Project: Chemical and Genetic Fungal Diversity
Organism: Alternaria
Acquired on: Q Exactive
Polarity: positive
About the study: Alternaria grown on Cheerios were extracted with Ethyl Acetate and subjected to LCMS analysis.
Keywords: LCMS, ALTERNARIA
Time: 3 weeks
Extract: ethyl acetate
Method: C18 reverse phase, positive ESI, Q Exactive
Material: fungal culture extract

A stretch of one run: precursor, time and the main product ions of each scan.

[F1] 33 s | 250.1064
strong (>30%): 161.0593 161.0957 177.0904 179.0696 189.0906 204.1014 205.0854 222.1118 232.0962 250.1088

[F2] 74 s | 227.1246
strong (>30%): 151.0725 165.0879 183.0648
medium (5-30%): 195.0985 209.0803
weak (<5%): 86.0962 123.0437 163.0724 165.0544 197.1141

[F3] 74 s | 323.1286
strong (>30%): 304.1146 323.1284
medium (5-30%): 214.0831 215.0892 238.0831 250.1044 256.0934 260.1250 273.0967 305.1185

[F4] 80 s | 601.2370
strong (>30%): 304.1145
medium (5-30%): 230.0906 238.0828 273.0974 274.1053 286.0674 305.1188 320.1091
weak (<5%): 231.0984 304.0833

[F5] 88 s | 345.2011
strong (>30%): 282.1330 304.1144
medium (5-30%): 163.0751 192.1010 235.0951 236.1276 264.1227 273.0967 274.1043 305.1169

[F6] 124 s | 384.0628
strong (>30%): 223.0045 241.0152 246.0205 264.0310 274.0151 292.0258 302.0098 320.0204 343.0362
medium (5-30%): 234.0204

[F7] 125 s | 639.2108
strong (>30%): 192.0026 221.0417 252.0600
medium (5-30%): 62.9818 87.9767 179.0439 197.0544 239.0521 240.0596 342.0911

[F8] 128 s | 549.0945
strong (>30%): 262.0153 274.0152 290.0083 292.0256 302.0095 320.0207 439.0696 549.0948
medium (5-30%): 247.9988 520.0566

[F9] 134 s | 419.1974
strong (>30%): 205.0803 249.1064
medium (5-30%): 161.0539 237.1065 250.1094 419.1976
weak (<5%): 134.0962 193.0804 206.0832 378.1143

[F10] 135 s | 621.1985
strong (>30%): 192.0027 221.0417 239.0522 252.0600
medium (5-30%): 62.9818 87.9767 179.0438 197.0544 240.0598 342.0912

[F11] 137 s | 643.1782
strong (>30%): 225.0428 260.0588 278.0694 288.0537 304.0484 306.0640 324.0746
medium (5-30%): 263.0583 276.0536 322.0590

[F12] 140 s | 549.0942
strong (>30%): 262.0154 274.0154 292.0256 302.0099 320.0203 439.0691 520.0558 549.0946
medium (5-30%): 184.1688 290.0103

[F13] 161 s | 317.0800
strong (>30%): 253.0377 271.0483 275.0519
medium (5-30%): 102.0912 235.0264 254.0414 276.0543
weak (<5%): 201.0429 272.0516 294.0641

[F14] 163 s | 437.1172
strong (>30%): 241.0441 259.0550
medium (5-30%): 197.0804 231.0602 242.0476 253.0377 260.0585 277.0657 301.0655 437.1173

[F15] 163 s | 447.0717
strong (>30%): 269.0100 287.0203 447.0722
medium (5-30%): 197.0804 268.0010 270.0131 286.0125 292.0258 377.0670 387.0503

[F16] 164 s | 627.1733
strong (>30%): 253.0378 271.0482 431.1000
medium (5-30%): 235.0278 276.0537 432.1057
weak (<5%): 254.0411 272.0519

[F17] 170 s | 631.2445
strong (>30%): 271.0807 272.0882 302.0988 320.1095
medium (5-30%): 160.0362 198.0525 199.0361 270.0725 321.1126 334.1239

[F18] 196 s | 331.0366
strong (>30%): 248.9836 266.9943 271.9997 285.0048 289.0674 290.0101
medium (5-30%): 280.9738 290.0659 308.0204 331.0367

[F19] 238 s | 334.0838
strong (>30%): 270.0415 288.0520 293.0573
medium (5-30%): 158.9734 252.0301 271.0441 289.0547 294.0602 311.0679 334.0840

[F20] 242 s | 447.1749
strong (>30%): 132.0441 150.0546 392.0653
medium (5-30%): 336.0030 345.0157
weak (<5%): 151.0581 280.1173 350.0550 374.0550 390.0701

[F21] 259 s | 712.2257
strong (>30%): 392.0651 448.1276
medium (5-30%): 336.0029 345.0155 393.0679 449.1306
weak (<5%): 334.9951 350.0545 374.0546 391.0573

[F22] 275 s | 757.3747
strong (>30%): 437.2146
medium (5-30%): 203.1038 343.1505 438.2177
weak (<5%): 163.0364 344.1532 401.1935

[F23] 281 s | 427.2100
strong (>30%): 93.0697 95.0490 95.0852 109.0645 119.0852 121.0646 151.0749 171.1161 243.1373 269.1510

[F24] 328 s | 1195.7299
strong (>30%): 602.3502 616.3647
medium (5-30%): 603.3533 617.3678
weak (<5%): 588.3714

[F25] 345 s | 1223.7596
strong (>30%): 616.3650 630.3801
medium (5-30%): 617.3680 631.3834
weak (<5%): 360.2242 588.3712

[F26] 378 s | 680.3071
strong (>30%): 412.1555 465.1304 609.2596
medium (5-30%): 421.1398 438.1424 440.1874 466.1314 610.2627 637.2907 680.3084

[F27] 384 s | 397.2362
strong (>30%): 107.0853 168.1017 200.0914 247.1476 253.1947 265.1582 285.1847 293.1526 333.2202 397.2313

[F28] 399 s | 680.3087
strong (>30%): 412.1556 465.1304 609.2595
medium (5-30%): 364.0706 421.1408 438.1434 440.1885 610.2646 637.2914 680.3074

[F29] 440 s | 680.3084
strong (>30%): 184.0729 412.1555 465.1304 609.2595
medium (5-30%): 421.1408 438.1427 466.1336 610.2623 637.2911 680.3090

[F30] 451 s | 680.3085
strong (>30%): 412.1555 465.1304 609.2593 680.3082
medium (5-30%): 364.0707 421.1404 438.1429 466.1334 610.2625 637.2910
